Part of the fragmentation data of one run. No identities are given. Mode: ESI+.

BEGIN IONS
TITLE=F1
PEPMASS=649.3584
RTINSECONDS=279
97.063 13
102.140 15
109.043 18
113.061 13
133.106 15
149.126 13
181.119 15
199.151 25
205.046 14
255.175 13
269.162 14
281.187 17
316.198 24
323.231 15
324.204 15
337.105 100
338.112 26
339.191 13
341.206 19
359.200 13
371.058 14
416.241 16
445.937 13
453.295 19
454.291 16
497.107 14
581.340 14
613.331 14
END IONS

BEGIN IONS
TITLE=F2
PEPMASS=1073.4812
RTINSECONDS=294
103.040 16
145.052 12
159.090 12
215.182 14
247.089 12
295.109 14
297.140 12
309.125 13
358.206 12
425.318 22
453.296 12
454.303 12
456.009 12
469.298 34
471.309 100
471.401 13
472.317 28
625.862 12
634.340 13
645.332 39
646.330 20
647.340 94
648.340 35
807.356 12
809.395 19
810.405 18
858.695 12
911.422 13
END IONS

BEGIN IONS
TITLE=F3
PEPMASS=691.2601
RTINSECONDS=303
97.030 17
97.069 16
123.118 15
202.035 13
271.093 16
300.915 16
322.256 12
323.194 13
323.216 14
340.188 12
368.310 18
403.129 12
423.946 13
469.302 18
488.986 14
489.215 12
503.260 16
514.259 14
527.917 14
528.173 14
551.192 12
564.120 15
573.226 12
610.556 12
615.219 13
617.220 13
661.248 19
691.262 100
END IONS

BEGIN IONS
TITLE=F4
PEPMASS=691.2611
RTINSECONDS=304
58.027 16
103.038 11
140.071 11
175.057 12
207.167 9
211.059 10
246.034 10
267.869 10
281.137 10
315.025 11
335.242 10
341.246 10
380.790 9
390.738 9
411.756 11
498.975 10
573.226 12
581.503 11
600.216 17
617.225 10
634.195 10
659.244 14
660.251 28
661.253 13
662.229 12
662.263 14
673.242 26
691.260 100
END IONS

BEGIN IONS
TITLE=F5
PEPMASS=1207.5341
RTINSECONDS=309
97.030 13
115.039 11
145.053 12
163.062 34
177.040 11
181.080 11
211.065 14
212.099 12
229.072 17
265.092 12
268.100 11
291.070 17
295.106 48
296.102 17
309.080 13
325.113 26
356.186 14
423.291 12
425.301 100
426.310 14
427.138 17
443.314 85
444.322 31
457.159 16
471.135 15
471.207 12
567.154 13
601.342 15
END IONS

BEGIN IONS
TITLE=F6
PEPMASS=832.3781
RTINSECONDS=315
114.892 11
120.050 13
152.965 10
203.056 28
237.155 9
283.221 9
326.165 12
361.074 100
361.249 10
362.081 14
393.091 11
407.058 9
408.291 10
422.339 9
435.285 11
439.129 9
454.317 8
455.063 9
472.314 11
493.291 11
493.325 9
494.293 9
495.301 15
524.224 10
525.007 10
542.731 9
713.057 9
832.387 13
END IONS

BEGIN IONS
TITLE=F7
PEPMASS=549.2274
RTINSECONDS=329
91.059 19
149.109 20
218.044 19
231.014 41
243.022 20
249.170 28
262.032 21
264.050 27
265.000 19
300.205 25
307.204 28
325.216 100
326.221 41
335.029 24
339.059 24
353.037 28
377.038 37
378.044 28
381.067 26
395.056 54
396.050 24
421.057 21
421.308 20
425.219 21
440.323 23
525.108 21
527.099 22
549.225 25
END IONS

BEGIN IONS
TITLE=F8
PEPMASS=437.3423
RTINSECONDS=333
109.099 94
119.085 43
120.098 49
121.101 47
123.114 49
157.103 41
163.147 45
166.070 57
171.118 48
173.132 95
187.147 100
201.182 46
213.162 45
215.181 48
216.178 46
225.160 50
269.061 45
276.722 60
280.208 42
297.250 74
307.245 48
324.233 43
369.226 44
372.127 42
378.199 51
389.297 43
417.223 43
435.226 43
END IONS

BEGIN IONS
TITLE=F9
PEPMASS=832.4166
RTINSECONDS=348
105.074 4
127.971 7
164.067 4
165.067 4
169.024 5
175.151 4
203.054 21
301.053 4
333.091 4
337.122 5
341.215 4
354.308 4
361.075 100
362.084 4
363.082 11
413.197 4
436.812 4
453.353 4
455.105 4
473.350 5
482.030 4
536.704 5
594.261 4
612.358 4
646.944 4
771.940 4
794.000 4
832.417 21
END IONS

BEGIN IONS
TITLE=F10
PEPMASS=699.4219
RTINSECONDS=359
137.022 12
143.108 12
144.992 11
159.075 11
177.172 12
188.102 14
229.072 11
233.155 11
239.062 11
323.198 100
323.238 20
324.161 14
324.199 14
325.214 18
334.143 12
337.111 13
338.096 13
342.222 11
380.313 12
381.884 11
383.226 27
384.214 13
385.236 19
420.307 11
437.169 12
440.885 11
485.169 11
556.891 11
END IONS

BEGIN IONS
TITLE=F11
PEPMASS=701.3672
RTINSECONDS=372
199.155 4
204.896 4
250.086 4
282.282 4
315.947 4
318.922 5
325.217 9
327.227 6
332.054 4
337.105 100
337.228 5
338.106 26
339.108 5
339.198 10
340.115 4
347.023 4
380.852 4
382.254 5
385.233 9
387.250 37
388.255 17
408.809 4
409.296 4
571.200 4
575.022 5
579.124 5
657.157 4
689.079 5
END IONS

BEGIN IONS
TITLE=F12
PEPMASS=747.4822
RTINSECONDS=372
129.114 5
145.100 6
196.067 6
217.041 5
311.140 5
321.134 5
325.216 14
326.217 13
327.230 20
342.425 5
380.212 6
381.194 7
381.252 6
383.222 8
385.237 52
385.916 5
386.242 7
387.252 100
387.313 7
388.256 14
390.938 5
395.345 6
468.248 5
531.023 6
543.208 5
565.140 5
582.170 5
646.924 5
END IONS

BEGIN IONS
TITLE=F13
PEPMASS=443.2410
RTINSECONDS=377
109.103 5
119.102 4
121.100 4
126.103 3
132.106 3
138.976 3
139.075 3
143.103 3
151.116 3
159.116 3
161.135 3
173.095 3
183.113 3
197.130 5
205.992 3
221.175 3
238.086 3
284.866 3
309.256 3
323.199 66
324.200 21
376.457 3
383.221 100
384.222 35
385.224 8
388.160 3
412.183 3
443.239 19
END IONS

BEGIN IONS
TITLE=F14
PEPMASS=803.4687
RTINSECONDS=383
115.076 2
140.068 3
149.131 3
190.849 2
210.130 2
218.044 2
226.017 3
265.208 3
283.201 2
316.169 3
323.201 6
353.190 2
377.052 3
383.219 30
384.191 3
384.225 11
385.243 2
413.185 3
414.467 2
415.826 3
438.663 2
443.241 100
443.451 2
444.244 40
445.243 4
456.888 3
516.344 2
736.416 3
END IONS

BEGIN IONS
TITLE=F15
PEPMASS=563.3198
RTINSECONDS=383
89.059 17
104.111 27
105.068 10
144.084 15
184.057 11
199.994 12
201.078 11
204.057 14
249.080 11
250.148 11
281.087 12
290.053 10
315.177 14
316.251 13
339.250 12
350.866 10
351.287 11
366.162 13
366.204 14
380.802 12
383.214 10
386.728 12
402.970 10
409.955 13
447.084 12
529.247 12
538.054 20
563.317 100
END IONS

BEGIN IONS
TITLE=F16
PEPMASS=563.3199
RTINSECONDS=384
91.055 14
93.073 16
104.132 13
107.092 15
132.106 15
148.111 14
155.084 12
157.023 14
164.929 12
172.124 14
175.159 15
202.071 14
204.185 12
245.218 13
289.190 14
321.176 13
323.203 22
337.103 20
362.179 12
368.814 15
376.157 12
378.323 12
383.223 12
434.108 14
442.092 11
447.526 12
525.226 14
563.318 100
END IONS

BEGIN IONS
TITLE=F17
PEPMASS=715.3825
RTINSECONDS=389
196.864 10
249.106 10
255.172 9
273.146 9
280.924 10
296.097 9
305.950 10
326.190 12
331.181 9
337.105 100
338.108 51
339.103 9
339.194 16
341.251 31
342.247 11
344.418 9
351.798 9
355.244 9
371.170 12
372.169 9
377.133 8
401.266 64
402.267 8
411.857 13
531.202 10
586.259 10
615.611 13
678.387 9
END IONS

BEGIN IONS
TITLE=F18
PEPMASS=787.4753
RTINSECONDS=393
109.002 6
111.847 6
156.993 6
159.117 7
206.084 7
229.199 7
269.223 6
309.218 100
310.223 27
321.187 6
323.199 46
324.202 23
327.238 7
353.242 6
364.217 7
369.239 67
370.241 26
371.248 7
377.235 7
380.348 11
381.205 31
382.212 11
383.219 37
385.231 16
389.980 7
429.259 9
430.265 13
456.166 7
END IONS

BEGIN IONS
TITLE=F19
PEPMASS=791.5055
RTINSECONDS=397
153.122 1
161.130 1
263.760 1
273.797 2
309.220 7
310.222 2
325.215 14
326.220 3
327.239 1
327.273 1
346.416 1
366.040 1
369.240 8
370.237 1
379.794 1
384.829 1
385.236 100
385.754 1
386.238 24
386.303 1
387.241 2
387.288 1
388.228 1
407.973 1
429.261 25
430.267 8
431.272 3
445.266 1
END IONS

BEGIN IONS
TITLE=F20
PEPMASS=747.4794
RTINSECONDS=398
175.881 3
185.096 2
199.152 2
253.790 2
265.273 2
325.215 13
325.279 2
326.221 4
327.225 4
338.118 2
371.150 2
379.960 2
385.235 100
386.240 28
386.337 2
387.108 2
387.239 3
387.299 2
388.243 2
429.254 2
482.786 2
485.055 2
502.200 2
521.084 2
544.297 2
546.200 2
626.967 2
630.981 2
END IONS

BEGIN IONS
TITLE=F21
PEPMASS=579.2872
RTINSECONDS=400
63.064 15
74.032 12
115.037 12
147.015 11
192.997 15
201.162 14
203.141 14
212.980 11
241.914 12
243.900 11
290.147 14
300.005 11
300.191 13
301.140 100
302.144 23
303.171 13
326.772 11
341.090 12
353.223 12
353.266 39
354.270 12
356.853 11
372.158 14
413.100 13
441.101 15
481.309 14
487.233 15
529.233 12
END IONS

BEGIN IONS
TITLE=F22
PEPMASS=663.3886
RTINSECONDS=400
209.128 10
221.045 12
222.890 10
239.161 11
240.016 12
245.959 11
251.168 10
265.185 10
269.087 9
294.835 10
305.157 10
305.223 12
325.214 22
330.357 10
337.221 12
350.955 9
357.140 10
385.235 100
386.237 21
524.164 10
538.501 9
541.217 9
569.124 11
569.467 9
575.059 12
575.197 9
600.265 10
601.332 10
END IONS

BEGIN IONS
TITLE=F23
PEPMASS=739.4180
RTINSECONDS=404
109.103 9
148.828 8
151.080 10
161.006 9
202.960 8
219.134 10
243.137 10
291.222 8
297.055 8
301.132 8
320.030 7
337.103 11
381.108 7
381.203 100
382.211 8
382.398 8
384.815 8
385.243 10
387.241 8
425.815 8
427.243 7
507.913 8
578.157 10
630.956 9
657.473 8
683.023 7
701.085 8
710.321 8
END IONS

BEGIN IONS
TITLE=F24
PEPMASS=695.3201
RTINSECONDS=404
80.946 12
99.077 10
105.070 10
203.059 12
272.798 11
283.198 10
299.957 11
301.136 11
323.196 10
325.218 11
337.103 100
338.109 16
357.144 15
368.215 12
371.162 10
372.211 12
373.229 10
376.300 10
379.968 10
381.202 47
382.205 13
383.214 12
390.879 9
395.293 9
464.110 11
490.808 9
516.836 10
561.008 10
END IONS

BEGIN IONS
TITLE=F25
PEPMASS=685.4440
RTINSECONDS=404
127.065 11
159.120 13
213.126 12
219.134 10
246.871 10
251.190 16
271.126 11
271.201 10
277.172 9
299.200 11
317.050 13
323.146 11
325.164 13
327.224 11
336.871 13
337.099 20
342.999 11
370.197 9
381.206 100
382.206 38
383.213 18
385.224 12
386.228 10
391.111 11
419.228 11
507.148 10
556.117 9
649.262 10
END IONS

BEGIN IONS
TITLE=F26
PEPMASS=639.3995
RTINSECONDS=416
114.090 11
120.011 13
120.065 12
137.089 11
147.017 12
157.098 13
160.115 15
177.085 12
183.114 11
235.120 12
267.131 11
278.892 11
323.196 11
326.937 13
327.203 12
335.675 11
337.108 36
346.198 13
409.275 11
443.251 11
485.305 14
486.305 27
582.362 11
603.384 18
614.512 13
621.392 34
622.491 11
639.402 100
END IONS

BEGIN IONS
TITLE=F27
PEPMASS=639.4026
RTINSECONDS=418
175.033 12
208.129 14
212.001 12
314.179 14
323.192 13
337.105 100
338.113 20
341.270 16
345.026 12
347.153 14
347.260 13
351.190 16
393.253 12
413.177 17
459.203 13
468.312 13
485.304 41
486.302 26
495.164 14
499.061 12
529.329 12
534.326 15
537.229 13
548.360 12
552.284 13
621.397 22
623.258 16
639.400 56
END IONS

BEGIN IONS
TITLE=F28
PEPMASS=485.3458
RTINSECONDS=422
123.041 14
124.086 10
150.053 14
176.889 12
187.149 11
191.072 11
193.094 12
232.736 12
236.928 11
243.202 19
249.149 14
251.988 10
255.210 11
275.015 13
276.087 11
279.855 12
290.032 18
308.968 13
309.206 10
328.167 18
337.105 14
338.116 12
364.126 12
371.249 14
372.315 13
401.164 11
424.306 11
485.343 100
END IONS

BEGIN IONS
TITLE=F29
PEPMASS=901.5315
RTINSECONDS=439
52.991 13
94.065 12
162.067 14
199.165 12
245.236 15
262.251 24
284.088 11
322.981 12
340.804 11
350.036 13
366.028 11
370.732 11
372.257 10
378.345 11
384.044 11
423.303 11
447.903 11
474.297 11
500.481 15
500.561 12
517.445 15
518.488 100
519.496 34
520.506 13
532.539 11
548.627 11
694.667 11
840.467 17
END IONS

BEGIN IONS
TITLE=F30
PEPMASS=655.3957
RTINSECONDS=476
147.044 7
181.091 11
183.124 10
189.123 8
206.935 7
232.070 8
238.279 7
259.176 7
276.153 8
277.966 8
283.261 8
303.091 8
308.147 9
311.201 8
337.098 9
338.178 10
339.187 13
365.230 7
386.255 10
397.327 11
400.241 7
419.227 9
440.375 9
503.280 12
551.345 8
593.398 8
623.676 8
655.396 100
END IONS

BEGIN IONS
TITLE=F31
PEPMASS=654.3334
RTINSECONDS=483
117.093 10
151.004 8
164.927 6
178.121 9
195.110 7
211.226 7
221.921 10
245.072 6
248.143 6
255.207 7
265.273 7
295.184 8
337.105 40
337.174 9
339.288 100
339.329 6
340.296 15
372.339 10
396.247 7
414.221 7
421.123 8
503.310 7
507.278 7
553.243 7
556.033 7
582.132 7
597.250 7
638.322 6
END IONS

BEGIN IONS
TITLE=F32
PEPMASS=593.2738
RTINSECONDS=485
106.952 6
171.097 6
195.969 8
205.123 5
265.098 6
313.893 8
320.215 7
337.100 6
341.274 7
341.307 6
365.135 6
404.212 6
445.202 9
447.245 6
448.800 5
461.223 9
462.223 5
477.253 7
483.371 5
491.208 6
492.253 5
527.291 5
533.257 29
564.227 5
578.257 6
583.158 6
591.258 6
593.275 100
END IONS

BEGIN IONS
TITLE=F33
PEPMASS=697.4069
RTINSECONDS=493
56.910 11
123.081 10
135.118 11
137.062 12
190.123 12
193.089 12
213.053 10
259.128 10
265.195 10
281.975 10
301.213 12
321.166 10
322.192 11
323.192 10
339.192 14
354.151 12
360.732 13
431.185 11
503.234 12
509.339 10
511.347 10
524.962 12
540.640 13
637.401 37
639.403 20
640.405 13
663.143 10
697.405 100
END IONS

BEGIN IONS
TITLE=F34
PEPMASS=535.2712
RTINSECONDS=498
128.952 4
138.911 4
213.143 4
217.035 4
247.205 4
254.059 4
266.992 5
304.755 4
320.233 4
325.265 4
393.245 4
419.143 4
432.193 5
433.197 8
434.311 5
435.250 6
436.132 5
447.218 10
448.230 6
469.143 4
490.231 4
497.267 4
506.231 4
507.276 11
508.266 9
532.559 5
532.903 4
535.269 100
END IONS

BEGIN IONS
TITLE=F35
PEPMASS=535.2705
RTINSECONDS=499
93.085 7
104.110 7
131.082 6
144.011 7
144.993 6
184.880 6
185.002 6
202.083 6
209.025 6
211.088 6
221.096 6
279.122 6
281.294 6
282.272 10
283.265 6
307.113 6
357.165 7
365.220 9
419.196 6
419.338 7
435.250 16
447.213 8
461.263 6
462.276 7
506.226 7
507.275 13
533.133 6
535.272 100
END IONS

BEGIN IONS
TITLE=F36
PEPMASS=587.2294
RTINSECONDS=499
133.102 9
183.890 9
211.097 9
247.202 11
282.078 10
282.159 9
283.837 11
285.152 9
302.127 11
328.234 11
332.855 9
369.154 13
455.222 19
482.212 29
483.217 28
484.218 11
485.227 10
486.269 15
487.273 10
493.308 10
511.311 10
512.200 9
514.196 12
527.204 20
528.217 13
543.239 14
544.245 21
587.232 100
END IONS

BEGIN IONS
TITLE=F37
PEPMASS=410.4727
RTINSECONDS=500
109.099 11
117.069 6
133.095 14
149.890 14
161.150 9
168.962 8
171.116 7
181.091 9
185.881 10
193.100 8
206.149 7
214.247 7
219.184 12
241.123 5
242.280 12
251.959 8
254.284 11
265.137 8
277.967 4
291.191 7
294.106 5
313.084 12
313.179 12
348.922 11
378.161 7
407.311 5
410.473 100
END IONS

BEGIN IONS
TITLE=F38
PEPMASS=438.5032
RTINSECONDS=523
98.986 9
124.938 10
131.082 6
133.097 6
137.096 7
171.024 6
182.085 10
184.888 8
213.936 7
239.179 6
242.303 11
244.294 9
254.106 8
261.112 6
266.008 6
284.212 8
286.838 6
305.063 7
313.182 7
342.358 7
346.878 8
379.142 6
392.783 7
399.243 8
399.318 8
406.160 7
411.235 6
438.503 100
END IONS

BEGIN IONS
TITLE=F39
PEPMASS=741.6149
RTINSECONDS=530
88.075 6
93.067 5
116.074 11
133.012 6
134.103 8
147.133 7
168.038 6
179.831 6
265.251 10
286.869 6
336.324 5
337.106 11
347.912 5
350.137 6
380.314 55
381.321 5
382.326 5
437.319 6
439.391 10
440.376 6
441.382 6
444.402 6
481.193 5
481.437 5
508.899 5
655.893 6
739.590 7
741.613 100
END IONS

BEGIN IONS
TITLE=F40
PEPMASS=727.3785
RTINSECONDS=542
117.097 11
159.105 13
168.040 18
187.111 10
203.149 9
204.099 10
213.140 8
295.099 9
304.852 8
332.159 8
336.134 8
337.105 100
337.144 8
338.109 28
343.208 11
348.818 9
357.928 10
360.301 9
402.710 8
413.269 13
414.265 11
437.186 12
463.806 9
496.350 11
562.671 10
599.369 10
667.435 8
724.643 8
END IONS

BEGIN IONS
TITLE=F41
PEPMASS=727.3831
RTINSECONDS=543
147.013 12
148.082 10
184.081 10
206.104 10
224.013 10
233.028 9
241.892 8
246.146 9
254.817 10
267.115 9
293.098 8
301.136 9
302.801 10
337.103 100
337.166 9
338.108 11
338.142 8
360.743 9
362.148 8
368.707 8
387.295 10
406.818 9
463.070 13
478.728 10
486.962 9
542.004 13
648.487 9
667.437 10
END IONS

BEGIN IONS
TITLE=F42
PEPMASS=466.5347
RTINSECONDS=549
58.921 13
86.105 12
129.055 13
139.073 11
152.152 11
176.008 9
179.067 9
202.037 12
215.258 11
219.181 11
228.042 6
228.934 11
229.100 9
238.897 7
243.307 10
245.125 12
254.046 13
262.116 10
270.308 11
295.147 6
297.254 9
309.912 7
349.999 9
381.166 7
402.384 7
406.249 9
409.344 8
466.539 100
END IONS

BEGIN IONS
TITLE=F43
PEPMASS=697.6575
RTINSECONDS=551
48.934 10
79.053 10
97.065 10
165.093 10
174.886 12
181.105 11
220.133 10
242.297 9
271.119 12
280.072 11
295.112 9
299.149 15
304.796 10
310.977 12
322.903 11
339.217 14
343.223 12
357.443 10
357.950 9
360.326 100
361.326 42
362.331 13
362.958 10
391.272 10
411.232 10
413.739 11
641.432 9
695.307 10
END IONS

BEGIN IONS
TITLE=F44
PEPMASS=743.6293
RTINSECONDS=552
119.085 15
133.092 13
134.021 11
143.091 12
149.063 16
163.147 12
196.066 12
203.177 15
211.177 11
229.154 14
240.907 13
251.089 11
258.818 11
282.272 11
284.822 13
311.300 11
326.739 12
344.237 11
345.141 12
352.327 13
362.761 12
380.314 41
381.319 22
439.385 11
489.364 13
508.895 13
625.052 11
743.623 100
END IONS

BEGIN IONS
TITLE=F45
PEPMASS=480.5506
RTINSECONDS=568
162.057 6
165.118 6
167.047 5
184.886 11
185.893 4
189.047 8
196.867 12
202.897 5
207.178 5
213.048 5
222.864 5
225.077 6
228.258 6
228.282 5
242.290 7
242.852 4
244.969 5
268.296 5
270.311 5
300.805 5
310.662 7
324.828 5
337.104 10
357.977 5
399.161 5
446.244 5
463.344 5
480.550 100
END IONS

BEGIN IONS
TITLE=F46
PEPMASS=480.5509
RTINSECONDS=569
140.959 4
158.972 6
163.000 5
164.924 4
167.045 5
168.092 4
184.891 4
190.021 4
235.129 4
239.118 4
242.288 5
245.118 6
277.139 6
297.216 4
307.152 5
313.116 5
318.159 4
324.813 4
337.102 15
338.105 8
341.215 7
344.141 5
420.218 4
443.309 4
444.331 4
451.850 4
475.680 6
480.552 100
END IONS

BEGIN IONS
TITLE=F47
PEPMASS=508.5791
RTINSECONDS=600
105.008 12
140.900 12
158.964 14
162.052 9
167.044 11
200.863 14
216.918 11
241.150 9
255.051 11
256.294 9
297.020 15
298.925 10
299.121 9
309.170 9
315.748 11
327.199 10
346.848 9
353.130 9
361.184 12
363.037 12
363.181 10
365.139 9
371.166 11
413.172 12
442.814 13
469.318 11
505.337 13
508.579 100
END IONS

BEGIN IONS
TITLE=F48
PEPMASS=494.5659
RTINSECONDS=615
82.944 4
135.001 4
160.966 4
172.030 5
172.116 6
186.889 4
197.081 5
223.098 5
224.097 5
233.034 4
240.272 10
240.923 4
243.072 5
251.124 4
256.823 6
258.288 4
258.820 4
273.090 5
279.341 5
305.137 4
307.120 5
311.143 4
322.143 4
337.101 5
422.475 5
433.293 4
491.848 5
494.567 100
END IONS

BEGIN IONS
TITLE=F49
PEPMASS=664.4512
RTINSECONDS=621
79.963 9
108.067 10
123.041 8
137.052 8
187.121 8
195.098 8
208.208 8
234.187 9
244.166 8
253.143 11
267.211 9
280.197 8
303.225 8
308.153 8
311.288 12
325.159 8
325.309 9
351.174 9
377.208 8
396.356 17
430.308 11
438.234 13
456.414 9
519.000 8
566.977 9
599.878 8
643.285 9
664.451 100
END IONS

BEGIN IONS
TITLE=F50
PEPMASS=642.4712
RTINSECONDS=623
184.892 30
206.163 32
211.928 31
241.085 42
246.161 39
253.219 34
254.052 39
289.957 30
297.123 40
308.256 55
318.278 34
323.906 34
325.217 31
342.795 35
356.221 62
357.225 37
371.160 63
371.191 31
374.233 44
385.232 32
398.232 44
399.874 34
473.210 38
544.518 97
606.445 44
624.458 100
625.456 30
642.468 99
END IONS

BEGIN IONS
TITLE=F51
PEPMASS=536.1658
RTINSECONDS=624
83.962 18
133.072 15
146.072 18
147.085 17
150.046 17
167.056 29
205.052 15
208.904 15
218.922 15
221.083 17
225.044 21
235.138 15
239.094 30
242.842 15
269.133 15
281.298 17
282.047 16
282.278 23
283.285 32
299.061 100
299.315 20
300.062 26
301.049 19
326.970 19
344.975 23
415.040 26
417.014 22
534.570 16
END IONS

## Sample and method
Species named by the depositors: Porites
Mass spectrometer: maXis
Method: maXis QTOF
Project: Coral Interface Metabolomics
